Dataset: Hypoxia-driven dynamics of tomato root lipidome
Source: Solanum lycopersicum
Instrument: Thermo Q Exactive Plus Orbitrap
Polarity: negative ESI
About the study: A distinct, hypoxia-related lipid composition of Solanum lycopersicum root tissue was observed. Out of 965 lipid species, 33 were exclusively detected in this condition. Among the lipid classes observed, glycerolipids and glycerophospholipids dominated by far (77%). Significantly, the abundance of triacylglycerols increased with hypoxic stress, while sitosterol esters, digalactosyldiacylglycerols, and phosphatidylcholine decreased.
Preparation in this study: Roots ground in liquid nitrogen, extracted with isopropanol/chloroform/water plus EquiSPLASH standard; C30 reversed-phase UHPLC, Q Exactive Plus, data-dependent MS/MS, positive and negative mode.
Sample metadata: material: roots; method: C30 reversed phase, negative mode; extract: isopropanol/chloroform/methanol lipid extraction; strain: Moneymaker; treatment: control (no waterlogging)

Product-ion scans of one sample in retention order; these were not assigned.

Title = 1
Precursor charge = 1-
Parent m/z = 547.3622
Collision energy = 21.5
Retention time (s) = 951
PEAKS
68.994;7%,70.957;28%,89.975;6%
112.984;100%,127.105;5%,150.073;5%
158.802;5%

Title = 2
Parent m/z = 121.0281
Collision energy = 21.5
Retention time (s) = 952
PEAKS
57.264;3%,59.822;3%,70.304;21%
70.308;6%,97.267;4%,121.028;100%

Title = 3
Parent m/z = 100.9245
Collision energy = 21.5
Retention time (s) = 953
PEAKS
61.081;2%,70.898;11%,70.902;5%
100.925;100%

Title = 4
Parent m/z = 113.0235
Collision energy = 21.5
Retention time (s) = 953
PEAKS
68.994;100%

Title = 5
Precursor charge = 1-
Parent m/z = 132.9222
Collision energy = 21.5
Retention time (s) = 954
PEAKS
100.932;6%,115.919;100%,116.919;3%
132.922;20%

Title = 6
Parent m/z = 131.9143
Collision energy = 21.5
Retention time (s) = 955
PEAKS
57.379;2%,70.578;14%,70.583;3%
99.925;12%,100.165;2%,100.932;7%
115.919;100%

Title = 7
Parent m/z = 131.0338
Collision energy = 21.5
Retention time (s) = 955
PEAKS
66.063;14%,80.095;12%,85.064;14%
87.044;54%,99.924;57%,113.925;100%

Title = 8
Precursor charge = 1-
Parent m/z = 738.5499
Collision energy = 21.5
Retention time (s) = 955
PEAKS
68.994;12%,112.984;100%,150.971;2%
279.233;3%,281.247;2%,539.590;2%
624.604;2%

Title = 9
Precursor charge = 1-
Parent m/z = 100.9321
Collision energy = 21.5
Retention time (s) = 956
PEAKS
99.924;38%,100.903;1%,100.925;43%
100.932;100%,101.023;1%

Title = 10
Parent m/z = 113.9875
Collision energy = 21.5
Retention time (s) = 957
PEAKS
57.033;2%,68.994;100%,69.981;15%
69.998;90%,97.930;4%,113.988;21%

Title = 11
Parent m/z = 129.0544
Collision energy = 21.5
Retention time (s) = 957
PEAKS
85.028;100%,99.924;86%,129.055;60%

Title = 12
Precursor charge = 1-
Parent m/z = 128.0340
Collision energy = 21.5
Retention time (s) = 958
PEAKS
55.119;10%,61.931;14%,66.448;11%
70.624;55%,70.628;27%,107.069;11%
113.371;11%,116.329;12%,120.674;12%
123.506;11%,128.034;100%
